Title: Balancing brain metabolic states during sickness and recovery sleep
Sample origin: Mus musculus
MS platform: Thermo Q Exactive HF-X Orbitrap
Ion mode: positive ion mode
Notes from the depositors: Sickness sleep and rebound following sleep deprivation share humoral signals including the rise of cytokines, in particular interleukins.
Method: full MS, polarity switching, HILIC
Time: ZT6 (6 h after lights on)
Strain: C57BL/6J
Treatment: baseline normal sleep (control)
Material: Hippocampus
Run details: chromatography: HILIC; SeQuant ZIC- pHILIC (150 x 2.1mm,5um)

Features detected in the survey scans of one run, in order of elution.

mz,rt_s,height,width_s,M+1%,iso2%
241.082,646,1.1e6,6,-,-
657.025,646,9.7e5,4,-,-
76.273,646,9.0e5,7,-,-
88.039,646,7.2e5,7,-,-
76.274,646,6.9e5,7,-,-
550.880,646,6.3e5,7,-,-
709.933,646,6.2e5,15,-,-
245.077,646,4.7e5,6,-,-
306.095,646,4.5e5,4,-,-
481.061,646,3.5e5,4,-,-
124.087,647,2.8e6,36,-,-
269.077,647,7.6e5,7,-,-
710.363,647,7.1e5,6,-,-
709.790,647,4.5e5,4,-,-
621.568,647,4.2e5,7,-,-
161.096,647,3.7e5,84,-,-
183.102,647,2.9e5,75,-,-
196.080,647,2.5e5,10,-,-
95.996,648,1.4e6,4,-,-
187.000,648,9.4e5,7,-,-
282.991,648,9.0e5,23,-,-
193.981,648,5.6e5,20,-,-
212.121,648,5.3e5,3,-,-
218.110,648,3.3e5,92,-,-
176.965,650,4.9e6,10,-,-
193.977,650,2.5e6,14,-,-
176.962,650,1.9e6,4,-,-
239.967,650,1.5e6,20,-,-
176.957,650,1.5e6,6,-,-
193.988,650,7.8e5,17,-,-
362.964,650,3.3e5,7,-,-
257.977,651,2.1e6,17,-,-
392.915,651,1.2e6,13,-,-
545.925,651,8.5e5,12,-,-
78.317,651,4.4e5,12,-,-
89.071,651,3.3e5,21,-,-
195.001,652,4.4e6,18,-,-
550.868,652,4.0e6,11,16,-
374.904,652,2.9e6,14,15,-
415.931,652,2.2e6,12,-,-
194.982,652,2.0e6,16,-,-
552.856,652,1.9e6,19,-,-
726.831,652,1.3e6,11,-,-
621.317,652,7.5e5,10,-,-
176.289,652,6.7e5,10,-,-
132.224,652,6.6e5,10,-,-
78.994,652,5.4e5,7,-,-
354.871,652,3.6e5,16,-,-
271.960,652,3.2e5,14,-,-
414.848,652,2.9e5,9,-,-
80.973,652,2.7e5,11,-,-
95.997,653,2.4e6,13,-,-
194.995,653,1.5e6,17,-,-
140.011,653,1.3e6,22,-,-
132.223,653,8.6e5,10,-,-
728.820,653,7.9e5,13,-,-
177.657,653,7.3e5,13,-,-
721.889,653,6.6e5,11,-,-
172.097,653,4.0e5,37,-,-
78.317,653,3.5e5,11,-,-
159.968,653,2.5e5,8,-,-
176.979,654,2.7e6,16,-,-
352.884,654,2.4e6,9,-,-
352.991,654,2.3e6,9,-,-
193.991,654,1.6e6,14,-,-
352.956,654,1.0e6,13,-,-
621.443,654,7.8e5,13,-,-
315.941,654,5.3e5,14,-,-
572.815,654,5.2e5,10,-,-
194.047,654,4.3e5,11,-,-
581.810,654,4.2e5,10,-,-
80.973,654,3.2e5,6,-,-
621.192,655,8.4e5,11,-,-
238.038,655,6.4e5,8,-,-
902.795,655,5.0e5,11,-,-
194.786,655,3.5e5,21,-,-
193.214,655,3.3e5,16,-,-
144.066,655,2.9e5,32,-,-
273.917,655,2.8e5,14,-,-
176.977,656,3.6e6,11,-,-
709.789,656,7.2e5,8,-,-
351.014,656,3.7e5,16,-,-
114.055,656,2.5e5,28,-,-
613.159,657,2.2e6,9,25,-
308.081,657,1.2e6,9,-,-
97.005,657,6.4e5,19,-,-
710.220,657,5.7e5,26,-,-
123.040,657,4.6e5,38,-,-
140.950,657,4.5e5,16,-,-
348.070,657,3.1e5,18,-,-
176.980,658,1.5e6,13,-,-
393.919,658,8.4e5,20,-,-
281.994,658,7.3e5,17,-,-
176.986,658,6.9e5,9,-,-
193.985,658,5.5e5,21,-,-
277.103,658,5.3e5,6,-,-
410.946,658,3.1e5,14,-,-
376.893,660,2.5e6,22,-,-
146.980,660,6.1e5,40,-,-
176.994,660,4.6e5,11,-,-
202.180,660,4.2e5,9,-,-
160.965,660,2.9e5,19,-,-
176.929,661,6.6e5,18,-,-
537.165,661,6.3e5,53,-,-
212.089,661,5.5e5,12,-,-
176.935,661,4.8e5,12,-,-
538.162,661,3.7e5,14,-,-
172.116,661,3.6e5,32,-,-
176.955,662,8.2e5,20,-,-
176.289,662,5.8e5,7,-,-
194.013,662,3.4e5,10,-,-
120.065,662,3.1e5,6,-,-
238.951,662,2.6e5,17,-,-
194.005,663,1.2e6,6,-,-
194.008,663,4.7e5,9,-,-
165.113,663,3.1e5,41,-,-
245.077,664,2.7e5,7,-,-
98.984,665,5.1e6,9,-,-
260.197,665,2.9e6,11,15,-
126.103,665,2.4e6,13,8,-
710.076,665,1.1e6,8,-,-
263.087,665,9.1e5,10,-,-
109.076,665,6.5e5,14,-,-
212.101,665,5.6e5,17,-,-
355.284,665,4.4e5,72,-,-
171.149,665,3.6e5,17,-,-
710.507,665,2.9e5,10,-,-
249.072,666,3.9e5,8,-,-
191.164,666,2.6e5,30,-,-
78.994,666,2.5e5,8,-,-
213.094,667,3.5e5,8,-,-
144.982,668,1.1e6,378,-,-
709.790,668,9.4e5,3,-,-
621.568,668,4.6e5,14,-,-
195.088,668,4.4e5,126,-,-
212.121,668,3.6e5,11,-,-
212.089,670,4.9e5,9,-,-
207.124,671,4.4e5,17,-,-
309.094,671,3.1e5,23,-,-
178.975,672,4.8e6,6,-,-
248.076,672,6.5e5,7,-,-
177.014,672,3.8e5,35,-,-
188.116,673,1.1e6,8,23,-
205.155,673,1.1e6,12,-,-
659.978,673,3.8e5,4,-,-
235.137,673,2.6e5,27,-,-
105.110,674,4.8e6,4,-,-
714.725,674,5.0e5,11,-,-
659.592,674,3.9e5,12,-,-
105.104,675,6.4e5,4,-,-
710.364,675,2.8e5,22,-,-
176.978,676,1.5e6,6,-,-
212.089,676,5.2e5,22,-,-
352.955,676,3.9e5,11,-,-
259.021,676,3.1e5,4,-,-
158.045,676,2.5e5,46,-,-
176.967,677,2.7e6,6,-,-
251.047,677,4.1e5,149,-,-
659.902,677,3.6e5,11,-,-
196.080,677,2.6e5,37,-,-
779.515,677,2.5e5,7,-,-
714.559,679,4.4e5,11,-,-
90.091,679,3.9e5,27,-,-
212.071,679,3.7e5,32,-,-
104.115,680,2.1e6,7,8,27
95.997,680,6.0e5,19,-,-
714.808,680,5.5e5,12,-,-
104.111,680,5.0e5,6,-,-
176.967,681,2.5e6,26,-,-
104.098,681,2.0e6,4,-,-
444.031,681,9.0e5,10,-,-
714.642,681,6.1e5,12,-,-
354.914,681,4.6e5,22,-,-
259.966,681,4.2e5,296,-,-
199.987,682,4.6e6,9,-,-
101.071,682,3.7e5,27,-,-
90.055,682,3.0e5,22,-,-
148.097,683,3.7e5,243,-,-
902.796,683,2.9e5,17,-,-
129.018,685,9.4e5,9,-,-
139.003,685,8.8e5,6,-,-
352.924,685,7.7e5,17,-,-
74.096,685,6.0e5,54,-,-
147.029,685,5.3e5,9,-,-
193.034,685,4.8e5,8,-,-
157.013,685,2.9e5,9,-,-
212.103,685,2.8e5,15,-,-
178.950,685,2.6e5,34,-,-
111.008,685,2.5e5,12,-,-
176.991,686,1.8e6,6,-,-
265.112,687,5.2e5,17,-,-
195.977,689,5.4e5,46,-,-
199.987,690,4.3e6,10,-,-
132.102,690,2.8e6,76,-,-
124.087,690,2.3e6,18,-,-
212.089,690,5.0e5,28,-,-
215.094,690,3.0e5,62,-,-
176.991,691,1.4e6,4,-,-
414.862,691,4.6e5,49,-,-
352.922,692,6.3e5,39,-,-
